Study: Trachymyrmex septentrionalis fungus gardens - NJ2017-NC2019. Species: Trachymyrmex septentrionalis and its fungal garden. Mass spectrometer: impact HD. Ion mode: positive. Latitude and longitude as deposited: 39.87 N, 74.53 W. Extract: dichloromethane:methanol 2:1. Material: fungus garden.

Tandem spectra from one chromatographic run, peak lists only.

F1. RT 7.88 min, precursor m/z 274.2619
88.0463 6
100.0459 5
102.0613 6
106.0576 6
212.2195 10
254.2306 8
256.2488 28
272.2437 7
274.2612 100

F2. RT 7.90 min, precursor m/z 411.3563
81.0370 9
83.0533 4
93.0408 8
95.0554 7
97.0722 5
107.0204 6
107.0588 10
109.0729 8
119.0597 4
123.0957 6
135.0930 7
137.1104 4
149.0691 6
149.1074 7
157.0783 7
161.0715 7
161.1100 5
163.1262 9
173.0809 6
175.0925 10
177.1430 5
189.1101 4
229.1395 6
275.2616 10
352.3812 5
393.3510 5
409.2217 6
411.3575 100

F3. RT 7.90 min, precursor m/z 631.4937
223.0455 2
235.1175 2
284.2094 2
306.1938 2
307.2147 3
313.2683 5
319.2131 31
320.2132 9
322.2276 2
362.1805 2
375.2438 11
376.2552 2
418.2442 10
474.3092 47
475.3126 13
476.3188 2
530.3732 40
531.3788 12
532.3744 3
586.4370 18
587.4434 14
588.4524 2
628.4852 5
628.5161 5
629.3114 2
629.3771 2
629.5084 19
631.4905 100

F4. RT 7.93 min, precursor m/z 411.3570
81.0393 8
93.0377 5
95.0572 9
97.0364 5
107.0575 11
109.0366 7
109.0738 6
119.0596 7
133.0754 6
135.0929 10
145.0773 7
149.0731 6
149.1100 16
157.0812 11
159.0914 5
161.0735 7
161.1108 9
163.0909 12
163.1269 11
175.0909 7
175.1293 6
187.1273 6
199.1305 5
237.0941 8
271.2319 4
275.2602 14
352.3875 6
411.3541 100

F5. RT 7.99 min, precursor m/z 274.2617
88.0457 16
100.0454 7
102.0646 8
212.2190 8
230.1238 10
230.2402 5
254.2323 15
256.2515 30
274.2604 100

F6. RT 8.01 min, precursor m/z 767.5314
95.0553 1
99.0409 1
161.1117 2
199.0065 1
245.2104 1
253.1454 1
259.1173 1
317.2015 2
319.2134 1
335.2458 1
411.3577 1
423.3498 2
437.3309 2
467.2986 2
483.2900 2
511.2865 25
512.2893 6
529.3007 1
591.4998 4
592.4983 2
635.4619 1
731.5827 1
732.5656 1
751.5878 1
764.5724 5
765.4858 2
765.5746 9
767.5305 100

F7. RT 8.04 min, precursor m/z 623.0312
289.9342 4
331.9465 10
333.9408 4
349.9548 4
351.9513 6
352.9347 4
391.9654 4
393.9627 20
413.9703 12
415.9658 11
455.9820 13
457.9798 6
475.9900 15
477.9850 31
478.9778 4
540.0040 87
541.0087 10
558.0168 30
559.0157 4
620.4985 5
621.5082 19
623.0317 100

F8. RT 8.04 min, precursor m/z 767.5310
320.2163 2
369.1699 2
377.3115 2
423.3519 2
424.3536 2
437.3387 2
511.2858 19
512.2873 10
591.4940 8
736.6003 2
751.6002 2
764.5834 10
764.6223 7
765.4652 2
765.5609 16
767.5318 100

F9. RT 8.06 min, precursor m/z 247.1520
107.0332 8
124.0613 100
125.0638 5
148.0634 29
165.0920 10

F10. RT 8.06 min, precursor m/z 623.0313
289.9295 4
291.9275 5
331.9423 12
351.9535 8
393.9650 20
395.9592 5
413.9702 10
415.9655 10
455.9812 19
457.9809 6
475.9919 18
477.9860 36
540.0044 89
541.0086 9
558.0147 25
620.5085 4
621.5055 18
623.0323 100

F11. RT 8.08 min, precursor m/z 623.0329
125.9659 4
269.9248 4
289.9319 6
290.9152 5
311.9382 5
331.9448 9
351.9511 5
353.9500 4
393.9622 18
395.9615 5
413.9698 9
415.9660 15
455.9833 20
457.9793 4
475.9931 16
477.9865 38
478.9839 4
540.0037 90
541.0087 13
558.0148 24
620.4984 6
621.5058 16
623.0317 100

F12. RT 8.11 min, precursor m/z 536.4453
113.0580 5
114.0631 6
121.0739 10
123.0886 5
137.1083 5
149.1102 5
173.1126 5
175.1285 6
208.1915 26
209.1974 5
256.2498 16
264.2545 19
283.2487 5
284.2866 5
311.2826 9
450.3690 9
451.3664 5
464.3852 31
465.3882 11
480.3754 4
508.4450 6
518.4370 8
519.4443 5
533.4498 4
533.4849 5
534.3906 5
534.4543 8
536.4437 100

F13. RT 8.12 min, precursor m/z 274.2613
88.0465 8
106.0585 10
212.2195 7
254.2335 14
256.2511 24
272.2463 4
274.2608 100

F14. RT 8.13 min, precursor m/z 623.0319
125.9675 6
269.9238 5
287.9349 4
289.9298 5
290.9150 5
291.9286 7
331.9442 15
351.9527 10
353.9485 5
373.9501 4
391.9695 5
393.9641 21
395.9602 5
413.9716 19
415.9662 12
452.3842 4
455.9835 23
457.9760 6
475.9907 27
477.9848 36
478.9860 5
540.0046 100
541.0033 10
558.0147 33
620.4974 4
621.4364 5
621.4923 5
623.0316 88

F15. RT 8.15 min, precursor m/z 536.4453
121.0741 9
150.0713 4
161.1096 4
201.1449 4
206.1337 4
208.1918 15
226.1999 4
245.2082 5
256.2500 13
264.2531 7
267.1990 3
271.2287 3
282.2692 6
284.2832 8
311.2873 11
405.3398 3
450.3636 8
464.3850 19
465.3867 11
466.3916 6
480.3788 7
508.4521 7
518.4401 8
533.3759 4
533.4246 4
534.4530 8
534.4951 6
536.4437 100

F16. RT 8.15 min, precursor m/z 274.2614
88.0471 8
102.0643 6
106.0583 10
212.2198 11
230.2324 5
254.2346 15
255.2347 4
256.2501 18
257.2556 6
274.2622 100

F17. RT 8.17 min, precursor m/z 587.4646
141.0671 2
143.0017 2
168.1178 6
170.0193 3
298.2996 2
331.2137 56
332.1512 2
332.2184 12
333.2299 3
348.2453 3
475.9920 3
531.4223 3
558.0205 3
566.5452 5
584.4045 2
584.4664 3
584.5065 4
585.4553 23
587.4608 100

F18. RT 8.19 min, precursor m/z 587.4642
109.0741 3
111.0918 2
137.1090 2
168.1146 3
268.2513 2
311.2888 2
331.2149 47
332.2161 11
333.2242 4
440.3862 2
487.4063 3
549.5455 2
558.0112 2
566.5477 4
567.5405 2
584.2729 2
584.5055 5
584.5646 4
585.2838 2
585.4509 12
587.4615 100

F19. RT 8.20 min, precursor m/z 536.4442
113.0553 5
123.0902 5
145.0788 5
150.0682 6
178.1015 4
208.1875 25
226.2034 5
245.2126 5
256.2503 13
264.2566 16
265.2634 6
282.2700 9
284.2805 7
311.2849 16
325.2784 6
450.3713 12
451.3704 6
464.3863 25
465.3926 9
480.3778 5
508.4488 7
518.4339 6
533.3849 5
533.5161 4
534.3799 6
534.4536 11
534.5181 5
536.4468 100

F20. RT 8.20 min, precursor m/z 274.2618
88.0456 19
100.0470 9
106.0598 11
189.0909 5
230.2287 8
254.2385 16
255.2371 6
256.2472 20
272.1309 6
274.2614 100

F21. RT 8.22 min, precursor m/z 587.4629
95.0554 3
135.0915 2
168.1173 3
298.2985 2
331.2148 58
332.2189 14
333.2241 4
533.4789 2
584.5123 2
585.4519 8
585.4819 9
587.4632 100

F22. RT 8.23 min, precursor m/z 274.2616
70.0326 7
88.0453 12
102.0633 6
106.0593 6
230.2311 9
254.2330 10
256.2490 16
274.2614 100

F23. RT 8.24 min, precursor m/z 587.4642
209.0977 3
311.2810 2
331.2143 58
332.2178 12
333.2309 2
558.0150 3
585.4579 7
587.4638 100

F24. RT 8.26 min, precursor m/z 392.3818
82.0333 4
84.0495 6
95.0551 4
100.0822 6
109.0740 7
123.0916 4
137.1083 5
154.1366 72
155.1432 12
164.1223 6
168.1517 5
182.1333 32
183.1367 6
223.0770 4
291.1487 4
292.2867 7
333.1538 4
364.3849 100
365.3904 24
392.3817 93

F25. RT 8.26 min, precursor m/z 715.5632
97.0726 3
147.0963 3
193.0667 5
249.1246 3
295.1761 5
333.1938 4
387.2410 6
389.2614 4
459.3191 68
460.3191 15
461.3161 3
477.3299 4
671.4083 3
672.4332 4
695.5897 3
696.6483 3
712.4434 4
712.5108 4
712.5566 6
713.4857 4
713.5640 19
715.5635 100

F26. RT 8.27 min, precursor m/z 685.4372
685.4368 100

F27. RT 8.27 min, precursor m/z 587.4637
331.2144 56
332.2182 14
333.2289 5
585.4834 6
587.4635 100

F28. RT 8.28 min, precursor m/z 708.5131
439.1974 16
440.2045 5
495.2635 84
496.2667 31
497.2714 5
551.3268 100
552.3311 37
553.3355 6
607.3907 85
608.3942 37
609.3976 8
663.4539 64
664.4589 32
665.4635 8

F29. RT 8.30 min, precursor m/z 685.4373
685.4368 100

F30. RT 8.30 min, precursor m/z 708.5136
439.1983 13
440.2011 5
495.2629 89
496.2661 27
497.2675 5
551.3268 100
552.3309 38
553.3333 7
607.3900 88
608.3926 39
609.3975 7
663.4543 69
664.4577 37
665.4613 7
708.5195 4

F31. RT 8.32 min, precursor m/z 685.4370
685.4368 100

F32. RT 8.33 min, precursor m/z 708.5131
439.1985 17
440.1980 3
495.2631 87
496.2668 24
497.2699 5
551.3262 100
552.3306 39
553.3343 5
607.3903 95
608.3930 43
609.3965 9
663.4542 66
664.4576 34
665.4605 7

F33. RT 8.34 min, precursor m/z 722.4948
495.2632 15
496.2652 5
551.3268 16
552.3302 6
607.3911 14
608.3940 6
663.4540 9
664.4580 4
685.4371 100
686.4409 31

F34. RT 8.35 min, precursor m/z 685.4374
685.4370 100

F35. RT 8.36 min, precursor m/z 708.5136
439.1993 16
440.2042 4
495.2626 91
496.2657 26
497.2703 3
551.3271 100
552.3305 35
553.3318 7
607.3903 91
608.3934 44
609.3936 8
663.4544 67
664.4576 40
665.4595 9

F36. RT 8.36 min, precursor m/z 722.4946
495.2628 15
496.2658 5
551.3262 15
552.3304 6
607.3904 13
608.3930 6
663.4540 8
664.4565 4
685.4367 100
686.4404 31

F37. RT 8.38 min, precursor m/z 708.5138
439.1981 15
440.2036 5
495.2627 83
496.2669 26
497.2701 4
551.3269 100
552.3302 41
553.3337 7
607.3909 95
608.3936 40
609.3993 9
663.4544 64
664.4580 35
665.4584 8

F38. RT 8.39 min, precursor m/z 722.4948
495.2628 14
496.2663 5
551.3267 17
552.3301 6
607.3906 15
608.3945 6
663.4536 9
664.4575 5
685.4369 100
686.4406 30

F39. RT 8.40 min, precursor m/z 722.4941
439.1992 4
495.2635 21
496.2664 7
551.3272 20
552.3308 7
607.3913 17
608.3939 7
663.4547 11
664.4587 5
685.4371 100
686.4406 31

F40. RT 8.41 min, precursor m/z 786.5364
122.0716 4
123.0663 4
124.0613 100
125.0619 9
439.1982 5
495.2635 25
496.2639 7
551.3276 30
552.3299 11
607.3903 33
608.3928 13
609.3978 3
663.4540 19
664.4572 10
665.4637 3

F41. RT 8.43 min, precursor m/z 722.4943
439.1985 5
495.2635 27
496.2670 9
551.3271 27
552.3307 10
607.3905 20
608.3945 9
663.4543 12
664.4592 6
685.4375 100
686.4416 31

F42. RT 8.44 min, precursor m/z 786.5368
122.0714 3
123.0660 4
124.0613 100
125.0624 8
439.2018 4
495.2627 27
496.2674 8
551.3276 35
552.3301 11
607.3914 35
608.3941 14
609.3994 3
663.4542 27
664.4591 15

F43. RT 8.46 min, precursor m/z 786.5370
123.0663 4
124.0615 100
125.0620 9
439.1996 6
495.2633 24
496.2673 9
551.3275 31
552.3305 12
607.3916 30
608.3943 13
663.4546 20
664.4570 11

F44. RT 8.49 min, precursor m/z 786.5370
124.0614 100
125.0623 9
439.1969 5
495.2629 29
496.2661 8
551.3264 30
552.3319 11
607.3902 27
608.3950 13
663.4535 20
664.4583 11

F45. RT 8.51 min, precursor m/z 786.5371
122.0706 4
124.0615 100
125.0607 8
439.1969 4
495.2632 26
496.2666 6
551.3278 31
552.3295 11
607.3910 30
608.3918 12
663.4551 20
664.4564 8

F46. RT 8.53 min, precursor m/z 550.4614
95.0573 7
109.0732 5
121.0752 5
135.0967 4
147.0935 4
150.0699 6
164.0843 3
189.1438 3
205.1774 4
245.2144 6
246.2128 3
405.3477 4
440.3929 4
441.3881 4
450.3661 14
464.3862 15
465.3897 12
466.3933 3
522.4732 4
523.4702 3
532.4446 5
533.4610 4
547.3404 3
548.3624 3
548.4883 6
550.4604 100

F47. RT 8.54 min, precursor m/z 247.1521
83.0292 3
107.0315 5
124.0614 100
125.0653 4
148.0639 28
165.0917 17
189.0992 5

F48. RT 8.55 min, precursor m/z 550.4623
91.0235 5
122.0768 5
133.0753 5
161.1090 6
170.0584 5
231.1967 5
237.0974 5
250.0726 5
295.1768 5
296.3257 5
325.2745 5
335.1694 6
450.3707 14
464.3844 19
465.3890 12
466.3986 12
480.3906 6
482.3996 7
516.3726 5
520.4490 8
522.4599 5
532.4469 12
547.3593 4
547.4476 5
547.4995 11
548.4127 5
548.5090 11
550.4598 100

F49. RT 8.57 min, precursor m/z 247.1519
83.0290 6
107.0332 11
124.0615 100
125.0646 8
148.0638 19
165.0925 7

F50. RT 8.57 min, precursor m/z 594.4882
123.0168 1
149.1113 1
172.1112 1
283.2494 1
311.2808 1
312.3156 2
340.3421 1
349.1534 1
440.3769 1
466.4060 1
524.3996 1
533.2519 2
534.2622 1
562.4634 1
563.4577 1
576.4804 1
591.3094 1
591.4050 1
591.4979 1
592.4174 1
592.4677 1
592.4986 2
592.5985 1
592.6687 2
594.4875 100

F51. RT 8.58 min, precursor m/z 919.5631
477.2593 8
492.2502 6
503.2414 6
506.2697 10
518.2307 10
519.2654 5
535.2349 14
536.2337 9
537.2507 7
549.2457 8
562.2485 7
563.2606 17
564.2651 6
578.2892 29
579.2878 20
591.2610 18
592.2596 10
593.2783 6
604.2662 11
605.2767 7
607.2574 6
609.2710 9
622.2806 33
623.2786 7
901.5554 19
902.5565 20
917.5643 12
919.5619 100
